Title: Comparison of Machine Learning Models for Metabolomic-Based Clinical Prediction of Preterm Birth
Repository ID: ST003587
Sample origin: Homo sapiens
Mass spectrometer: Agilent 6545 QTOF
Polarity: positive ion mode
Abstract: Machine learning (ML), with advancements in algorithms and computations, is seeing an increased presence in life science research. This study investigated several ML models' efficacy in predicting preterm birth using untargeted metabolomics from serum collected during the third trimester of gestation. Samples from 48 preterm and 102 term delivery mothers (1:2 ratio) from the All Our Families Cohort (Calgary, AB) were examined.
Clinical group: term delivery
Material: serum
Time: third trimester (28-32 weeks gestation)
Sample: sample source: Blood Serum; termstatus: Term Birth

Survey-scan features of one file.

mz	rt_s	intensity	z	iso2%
226.105	153	6.8e2	-	-
283.164	154	1.7e3	1	-
172.096	154	1.5e3	-	-
167.068	154	1.1e3	-	-
265.153	154	7.6e2	-	-
132.052	154	6.4e2	-	-
91.054	155	3.6e3	-	-
77.038	155	3.0e3	-	-
210.049	155	2.8e3	-	-
105.070	155	1.4e3	-	-
243.083	156	1.9e3	-	-
102.046	156	1.6e3	-	-
250.038	156	1.2e3	-	-
296.079	156	7.3e2	-	-
105.044	156	6.8e2	-	-
93.070	156	1.9e3	-	-
350.119	156	6.9e2	-	-
150.062	156	5.9e2	-	-
324.160	156	1.3e3	-	-
119.072	156	1.2e3	-	-
118.065	156	1.1e3	-	-
185.078	157	4.4e3	-	-
282.119	157	1.5e3	-	-
225.123	157	1.9e3	1	-
310.127	157	1.7e3	-	-
98.059	158	6.1e2	-	-
175.107	158	1.7e3	-	-
189.043	159	4.4e3	-	-
87.080	159	2.1e3	-	-
92.535	159	1.7e3	-	-
124.064	159	9.4e2	-	-
279.130	159	5.7e2	-	-
118.046	159	1.9e3	-	-
329.141	159	8.5e2	-	-
113.059	160	6.9e2	-	-
193.044	160	6.3e2	-	-
202.107	160	6.0e2	-	-
211.056	161	8.0e2	-	-
199.057	162	2.9e3	-	-
155.068	162	7.5e2	-	-
101.079	162	1.1e3	-	-
173.080	163	1.5e3	-	-
187.057	163	1.0e3	-	-
158.117	163	3.5e3	1	-
226.105	163	6.1e2	-	-
90.091	165	8.8e2	-	-
261.058	165	8.0e2	-	-
133.105	165	6.0e2	-	-
192.062	166	3.5e3	-	-
186.956	166	6.6e2	-	-
169.083	167	1.4e3	-	-
274.127	167	2.4e3	1	-
180.102	167	1.2e3	-	-
218.138	167	7.6e2	-	-
215.088	167	2.5e3	-	-
187.094	167	1.4e3	-	-
139.075	167	1.4e3	-	-
186.073	167	1.3e3	-	-
296.109	168	9.2e2	-	-
120.531	168	9.1e2	-	-
205.044	169	3.2e3	1	-
125.059	169	1.4e3	-	-
146.041	169	7.7e2	-	-
97.065	170	6.7e2	-	-
430.191	170	6.6e2	-	-
326.242	170	6.3e2	-	-
195.063	170	1.2e3	-	-
295.126	170	1.1e3	-	-
164.068	171	1.2e3	-	-
269.148	171	1.0e3	-	-
224.125	171	2.1e3	-	-
184.040	171	6.8e2	-	-
334.172	171	1.6e3	-	-
239.088	172	1.3e3	-	-
155.118	172	7.9e2	-	-
240.122	172	7.6e2	-	-
207.023	172	5.8e2	-	-
185.041	172	2.9e3	-	-
307.161	172	1.1e3	-	-
144.101	172	9.7e2	-	-
216.123	172	3.3e3	1	-
147.053	172	1.1e3	-	-
299.159	172	1.0e3	-	-
224.090	172	9.0e2	-	-
321.141	173	2.6e3	-	-
68.993	173	2.9e3	-	-
183.113	173	6.5e2	-	-
218.175	173	6.1e2	-	-
320.157	173	3.2e3	-	-
123.091	173	9.5e2	-	-
284.111	173	6.4e2	-	-
245.099	174	4.0e3	1	-
194.117	174	6.2e2	-	-
207.087	174	3.5e3	1	-
281.115	174	6.7e2	-	-
182.079	174	1.0e3	-	-
130.065	174	8.1e2	-	-
171.062	175	3.8e3	-	-
211.093	175	3.5e3	1	-
167.067	175	2.9e3	-	-
197.078	175	1.3e3	-	-
248.148	175	1.3e3	-	-
201.073	175	1.0e3	-	-
152.069	175	7.9e2	-	-
152.107	175	6.3e2	-	-
140.088	175	1.0e3	-	-
163.091	175	1.4e3	2	-
200.071	176	1.4e3	-	-
212.127	176	1.3e3	-	-
228.085	176	5.8e2	-	-
311.123	176	7.4e2	-	-
302.146	176	1.2e3	-	-
155.068	176	9.3e2	-	-
255.083	176	7.0e2	-	-
191.092	176	6.6e2	-	-
209.078	177	5.7e2	-	-
259.074	177	7.3e2	-	-
184.169	178	1.2e3	-	-
222.078	178	8.4e2	-	-
164.068	178	1.3e3	-	-
219.053	178	2.2e3	-	-
87.028	178	6.8e2	-	-
223.143	178	6.7e2	-	-
122.964	179	8.6e2	-	-
107.541	179	6.6e2	-	-
133.051	179	6.0e2	-	-
212.148	179	5.9e2	-	-
117.038	179	4.3e3	-	-
279.074	179	4.2e3	1	-
181.047	179	2.3e3	-	-
138.053	179	1.8e3	-	-
233.076	179	7.1e2	-	-
116.071	180	1.3e3	-	-
188.031	180	1.1e3	-	-
220.115	180	9.5e2	-	-
273.093	180	5.9e2	-	-
242.099	181	1.7e3	-	-
228.120	181	1.4e3	-	-
101.007	181	1.1e3	-	-
251.088	182	6.7e2	-	-
231.083	182	3.5e3	1	-
180.063	182	1.8e3	-	-
147.030	182	1.6e3	-	-
437.310	182	1.1e3	1	-
178.123	182	6.8e2	-	-
245.099	182	4.2e3	1	-
214.143	182	1.8e3	1	-
247.012	182	7.5e2	-	-
249.064	182	5.8e2	-	-
121.520	183	1.5e3	-	-
173.079	183	1.8e3	-	-
111.043	183	6.0e2	-	-
289.124	183	5.8e2	-	-
203.088	183	8.0e2	-	-
241.152	183	5.8e2	-	-
218.138	184	4.2e3	1	-
226.104	184	4.1e3	1	-
211.143	184	1.3e3	-	-
110.060	184	7.0e2	-	-
146.117	184	6.4e2	-	-
395.177	184	8.4e2	-	-
387.198	184	7.7e2	-	-
291.131	184	5.9e2	-	-
248.148	184	2.3e3	1	-
192.062	184	1.1e3	-	-
254.100	184	6.3e2	-	-
140.068	185	4.5e3	-	-
238.107	185	3.0e3	-	-
257.148	185	2.2e3	1	-
254.135	185	1.4e3	-	-
387.087	185	4.1e3	1	-
168.063	185	3.3e3	-	-
207.023	185	2.6e3	1	-
170.081	185	1.8e3	-	-
253.066	185	5.9e2	-	-
279.130	186	4.1e3	1	-
257.098	186	2.5e3	-	-
170.117	186	2.2e3	-	-
268.115	186	2.2e3	1	-
373.108	186	1.7e3	-	-
90.976	186	1.3e3	-	-
159.026	186	9.5e2	-	-
138.065	186	8.2e2	-	-
334.111	186	7.9e2	-	-
311.065	186	7.6e2	-	-
80.947	186	7.2e2	-	-
192.100	186	6.1e2	-	-
451.104	186	3.8e3	-	-
339.027	186	3.7e3	1	-
261.012	186	3.6e3	1	28
110.013	186	3.4e3	-	-
107.967	186	2.9e3	-	-
193.045	186	2.4e3	-	-
343.097	186	2.3e3	1	-
203.053	186	2.2e3	-	-
265.023	186	2.2e3	-	-
230.039	186	2.0e3	-	-
410.103	186	1.9e3	1	-
163.033	186	1.5e3	-	-
383.092	186	1.1e3	-	-
405.098	186	8.8e2	-	-
441.075	186	8.2e2	-	-
383.115	186	6.8e2	-	-
223.055	186	6.5e2	-	-
385.108	186	6.4e2	-	-
280.995	186	6.1e2	-	-
119.018	186	5.9e2	-	-
225.036	186	3.6e3	1	-
156.037	186	3.0e3	2	-
387.123	186	2.9e3	1	-
200.045	186	2.1e3	2	-
207.060	186	1.4e3	-	-
293.146	186	1.4e3	-	-
506.245	186	9.5e2	-	-
220.558	186	7.3e2	-	-
131.028	186	7.2e2	-	-
337.172	187	2.2e3	-	-
229.069	187	1.7e3	-	-
276.143	187	1.4e3	-	-
190.047	187	1.2e3	-	-
138.512	187	1.1e3	-	-
203.028	187	1.0e3	-	-
142.086	187	6.5e2	-	-
239.088	187	2.8e3	1	-
195.063	187	1.2e3	-	-
452.107	187	7.3e2	-	-
169.096	187	2.0e3	-	-
279.169	187	7.0e2	-	-
357.076	188	1.9e3	1	-
234.133	188	9.2e2	-	-
320.163	188	7.4e2	-	-
267.132	188	5.7e2	-	-
201.109	189	7.7e2	-	-
231.170	189	1.6e3	-	-
218.102	189	7.5e2	-	-
251.055	189	1.1e3	-	-
199.057	190	2.3e3	-	-
124.075	190	6.5e2	-	-
282.130	190	5.8e2	-	-
236.043	190	5.7e2	-	-
319.162	190	3.9e3	-	-
87.028	190	1.3e3	-	-
224.089	190	1.3e3	-	-
133.051	190	9.5e2	-	-
205.044	190	6.9e2	-	-
144.080	190	6.4e2	-	-
154.080	190	6.3e2	-	-
97.065	190	6.3e2	-	-
107.541	191	1.4e3	-	-
225.119	191	1.4e3	-	-
471.229	191	5.9e2	-	-
255.133	191	5.6e2	-	-
149.057	191	1.1e3	-	-
249.120	191	6.1e2	-	-
300.133	192	4.3e3	-	-
329.203	192	1.7e3	1	-
296.149	192	5.7e2	-	-
173.128	192	9.6e2	-	-
126.555	192	6.4e2	-	-
156.102	192	2.0e3	-	-
287.109	192	8.5e2	-	-
367.230	192	8.1e2	-	-
193.083	193	2.2e3	-	-
100.112	193	7.1e2	-	-
126.054	193	6.2e2	-	-
146.117	193	1.1e3	-	-
208.094	194	1.2e3	-	-
189.074	195	7.6e2	-	-
267.141	195	7.5e2	-	-
247.114	195	6.1e2	-	-
201.073	195	1.5e3	-	-
334.172	195	8.7e2	-	-
143.070	196	3.6e3	-	-
165.052	196	1.7e3	-	-
111.525	196	6.3e2	-	-
269.149	196	8.4e2	-	-
168.138	196	6.1e2	-	-
165.112	197	1.5e3	-	-
472.681	197	1.2e3	2	-
175.034	197	1.0e3	-	-
298.125	197	9.4e2	-	-
249.064	197	6.3e2	-	-
102.033	197	5.7e2	-	-
221.091	197	2.4e3	-	-
491.655	197	2.3e3	2	-
966.338	197	1.4e3	1	-
944.356	197	1.2e3	1	-
153.052	197	7.5e2	-	-
164.068	197	5.7e2	-	-
335.157	198	9.4e2	-	-
196.094	198	7.0e2	-	-
255.083	198	5.7e2	-	-
309.180	198	1.3e3	-	-
283.164	198	1.3e3	-	-
258.169	199	2.2e3	-	-
250.105	199	7.4e2	-	-
199.094	200	3.4e3	-	-
191.092	200	3.4e3	1	-
209.078	200	2.6e3	-	-
194.079	200	1.6e3	-	-
272.135	200	9.2e2	-	-
222.111	200	7.7e2	-	-
152.107	200	6.0e2	-	-
268.153	200	5.7e2	-	-
195.073	201	2.7e3	-	-
582.297	201	1.4e3	-	-
146.117	201	1.2e3	-	-
111.080	201	1.1e3	-	-
197.128	201	6.3e2	-	-
199.057	201	3.0e3	-	-
277.116	201	8.0e2	-	-
323.156	202	4.2e3	1	-
182.079	202	1.9e3	-	-
115.075	202	1.3e3	-	-
177.050	202	6.7e2	-	-
145.086	202	2.6e3	-	-
139.073	202	8.2e2	-	-
201.043	202	7.8e2	-	-
129.038	202	6.0e2	-	-
167.996	202	2.0e3	-	-
173.065	202	1.7e3	-	-
205.044	202	1.1e3	-	-
349.138	202	1.0e3	-	-
242.069	202	8.9e2	-	-
98.975	202	8.2e2	-	-
378.198	202	5.9e2	-	-
363.131	203	2.4e3	1	-
109.064	203	1.8e3	-	-
167.068	203	1.4e3	-	-
183.101	203	1.1e3	-	-
57.069	203	1.1e3	-	-
103.528	203	1.0e3	-	-
89.530	203	8.9e2	-	-
124.042	203	8.0e2	-	-
223.093	203	7.0e2	-	-
391.130	203	6.4e2	-	-
191.029	203	6.2e2	-	-
525.220	203	6.1e2	-	-
105.015	203	6.0e2	-	-
124.990	203	5.7e2	-	-
275.085	203	4.6e3	1	-
243.182	203	3.2e3	-	-
432.209	203	2.5e3	1	-
282.130	203	1.2e3	-	-
351.151	203	9.2e2	-	-
293.090	203	9.0e2	-	-
264.038	203	8.4e2	-	-
124.006	203	8.4e2	-	-
387.199	203	6.0e2	-	-
211.144	203	1.7e3	-	-
485.356	203	1.3e3	1	-
184.097	203	1.0e3	-	-
163.033	203	7.8e2	-	-
225.073	204	2.3e3	1	-
334.172	204	1.5e3	-	-
290.099	204	7.1e2	-	-
203.028	204	6.2e2	-	-
321.141	204	3.0e3	1	-
367.182	204	2.3e3	1	-
395.177	204	1.8e3	1	-
120.080	204	1.2e3	-	-
255.121	204	1.1e3	-	-
202.047	204	1.1e3	-	-
243.684	204	9.9e2	-	-
202.107	204	1.6e3	-	-
409.193	204	7.8e2	-	-
298.095	204	6.2e2	-	-
223.107	205	3.2e3	-	-
299.159	205	1.0e3	-	-
189.123	205	9.5e2	-	-
265.115	205	9.4e2	-	-
225.121	205	2.8e3	-	-
227.089	205	2.8e3	1	-
139.051	205	9.1e2	-	-
316.162	205	6.2e2	-	-
323.100	205	5.7e2	-	-
293.146	205	3.7e3	-	-
187.088	205	3.6e3	-	-
239.147	205	2.4e3	1	-
102.091	205	8.8e2	-	-
233.089	205	8.6e2	-	-
294.134	206	1.2e3	-	-
256.175	206	8.3e2	-	-
548.378	206	5.7e2	-	-
223.143	206	1.3e3	-	-
307.161	206	6.3e2	-	-
569.290	206	1.6e3	1	-
107.541	206	8.8e2	-	-
89.059	206	8.7e2	-	-
285.148	206	7.9e2	-	-
111.043	207	2.8e3	-	-
219.054	207	2.4e3	-	-
73.064	207	1.2e3	-	-
87.028	207	1.2e3	-	-
133.051	207	7.8e2	-	-
104.518	207	7.4e2	-	-
145.017	207	6.3e2	-	-
235.143	207	6.2e2	-	-
173.018	207	2.2e3	-	-
144.101	207	1.3e3	-	-
